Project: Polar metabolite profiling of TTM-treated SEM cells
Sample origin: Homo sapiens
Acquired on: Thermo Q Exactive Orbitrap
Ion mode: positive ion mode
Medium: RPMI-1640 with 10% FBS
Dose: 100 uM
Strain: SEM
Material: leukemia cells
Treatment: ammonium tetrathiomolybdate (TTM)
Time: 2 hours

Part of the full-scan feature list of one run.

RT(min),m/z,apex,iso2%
8.13,270.098,3.2e5,-
8.13,183.085,3.1e5,-
8.13,285.072,2.5e5,-
8.13,213.051,2.4e5,-
8.13,307.114,2.3e5,-
8.13,296.132,2.2e5,-
8.13,347.109,2.0e5,-
8.15,183.041,7.9e5,-
8.15,166.072,7.3e5,-
8.15,268.083,5.5e5,-
8.15,180.087,4.8e5,-
8.15,147.077,4.0e5,-
8.15,254.067,3.9e5,-
8.15,268.046,3.2e5,-
8.15,372.093,3.2e5,-
8.15,333.130,3.1e5,-
8.15,125.035,3.0e5,-
8.15,356.119,2.7e5,-
8.15,238.072,2.5e5,-
8.15,360.130,2.3e5,-
8.15,143.054,2.0e5,-
8.17,337.020,8.3e5,-
8.17,394.136,4.1e5,-
8.17,308.013,3.7e5,-
8.17,470.131,2.9e5,-
8.19,471.128,7.8e5,-
8.19,188.092,5.5e5,-
8.19,110.024,5.4e5,-
8.19,666.134,3.9e5,-
8.19,434.131,3.3e5,-
8.19,424.146,3.1e5,-
8.19,181.061,3.0e5,-
8.19,157.134,2.5e5,-
8.19,324.017,2.3e5,-
8.19,384.093,1.8e5,-
8.21,287.077,5.3e5,-
8.21,302.054,5.2e5,-
8.21,336.130,4.8e5,-
8.21,330.119,3.0e5,-
8.21,299.124,2.7e5,-
8.21,378.152,2.1e5,-
8.21,171.186,2.0e5,-
8.23,364.125,8.4e5,-
8.23,215.075,5.1e5,-
8.23,376.125,4.2e5,-
8.23,239.103,4.0e5,-
8.23,226.093,3.6e5,-
8.23,157.033,3.2e5,-
8.23,394.125,3.2e5,-
8.23,401.120,2.9e5,-
8.23,87.092,2.5e5,-
8.23,156.150,2.1e5,-
8.23,274.112,2.1e5,-
8.23,240.098,2.0e5,-
8.25,313.104,3.9e5,-
8.25,159.150,2.0e5,-
8.26,253.082,3.5e5,-
8.26,227.067,1.9e5,-
8.28,200.104,2.4e5,-
8.28,230.141,2.3e5,-
8.30,354.084,5.6e5,-
8.30,345.081,5.5e5,-
8.30,196.074,5.0e5,-
8.30,325.032,3.7e5,-
8.30,366.141,3.5e5,-
8.30,305.088,3.3e5,-
8.30,275.096,2.8e5,-
8.30,331.045,2.7e5,-
8.30,501.056,2.4e5,-
8.30,473.266,2.4e5,-
8.30,370.135,1.8e5,-
8.30,194.045,1.8e5,-
8.30,165.066,1.7e5,-
8.30,298.113,1.7e5,-
8.32,717.063,7.1e5,-
8.32,709.075,6.4e5,-
8.32,338.051,6.3e5,-
8.32,340.048,5.0e5,-
8.32,446.055,4.5e5,-
8.32,444.058,4.0e5,-
8.32,147.041,3.6e5,-
8.32,336.054,3.2e5,-
8.32,448.052,3.1e5,-
8.32,269.066,2.8e5,-
8.32,265.104,2.5e5,-
8.32,202.091,2.4e5,-
8.32,368.156,2.3e5,-
8.32,285.061,2.1e5,-
8.34,340.125,7.1e5,-
8.34,319.024,5.8e5,-
8.34,299.088,4.8e5,-
8.34,331.114,3.8e5,-
8.34,433.097,2.5e5,-
8.34,281.077,2.2e5,-
8.34,286.056,2.2e5,-
8.34,144.175,2.1e5,-
8.34,432.115,1.9e5,-
8.34,320.135,1.9e5,-
8.36,184.181,8.2e5,-
8.36,332.098,8.0e5,-
